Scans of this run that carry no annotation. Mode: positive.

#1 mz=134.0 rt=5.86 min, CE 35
m/z	Height
74.1	0.01
81.1	0.02
87.1	0.03
88.0	0.37
113.1	0.01
114.2	0.01
116.0	1.00
122.0	0.02
123.1	0.06
124.4	0.09
125.1	0.02

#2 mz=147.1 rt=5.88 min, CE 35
m/z	Height
101.0	0.01
130.1	1.00

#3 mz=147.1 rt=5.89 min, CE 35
m/z	Height
102.1	0.01
131.0	1.00

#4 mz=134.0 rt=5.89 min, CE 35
m/z	Height
74.1	0.01
81.1	0.03
87.2	0.04
88.0	0.38
113.2	0.02
116.0	1.00
122.1	0.03
123.1	0.11
124.3	0.14
125.2	0.04

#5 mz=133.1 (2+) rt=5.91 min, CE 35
m/z	Height
81.1	0.32
86.1	0.02
87.1	0.17
99.0	0.03
100.0	0.05
109.9	0.02
112.1	0.07
113.1	0.26
114.2	0.02
116.1	0.02
118.0	0.11
122.1	0.45
123.1	1.00
124.1	1.00
125.1	0.04
126.0	0.05
143.1	0.35
144.1	0.77
145.1	0.04
149.1	0.04
235.2	0.31
236.2	0.03

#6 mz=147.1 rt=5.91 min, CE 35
m/z	Height
101.0	0.01
130.1	1.00

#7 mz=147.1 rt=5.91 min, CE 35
m/z	Height
102.1	0.01
130.3	0.06
131.1	1.00

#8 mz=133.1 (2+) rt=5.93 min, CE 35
m/z	Height
81.0	0.27
87.1	0.12
98.9	0.02
100.0	0.05
101.9	0.02
112.1	0.04
113.0	0.23
114.0	0.02
118.1	0.11
118.7	0.02
122.1	0.34
123.1	1.00
124.2	0.98
125.1	0.03
126.1	0.03
143.2	0.36
144.0	0.56
145.0	0.05
149.1	0.04
221.0	0.02
235.2	0.24
236.2	0.04

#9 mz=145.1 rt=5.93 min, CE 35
m/z	Height
101.1	0.01
130.2	1.00

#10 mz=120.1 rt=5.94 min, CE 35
m/z	Height
74.0	0.97
102.0	1.00

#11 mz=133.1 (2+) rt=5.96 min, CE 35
m/z	Height
81.1	0.25
87.1	0.12
99.1	0.02
100.0	0.06
110.5	0.02
111.4	0.02
112.1	0.05
113.1	0.26
114.1	0.03
118.1	0.13
118.7	0.03
122.0	0.31
123.1	1.00
124.0	0.72
124.7	0.12
126.1	0.05
143.0	0.28
144.0	0.61
145.1	0.03
149.2	0.05
235.2	0.26
236.3	0.03

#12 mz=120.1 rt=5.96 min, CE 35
m/z	Height
74.0	0.92
102.0	1.00

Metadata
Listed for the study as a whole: Physcomitrium patens, blank sample
MS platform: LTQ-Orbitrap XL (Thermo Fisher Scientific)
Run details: strain: Gransden; treatment: 14C treatment; tissue: gametophore
Title: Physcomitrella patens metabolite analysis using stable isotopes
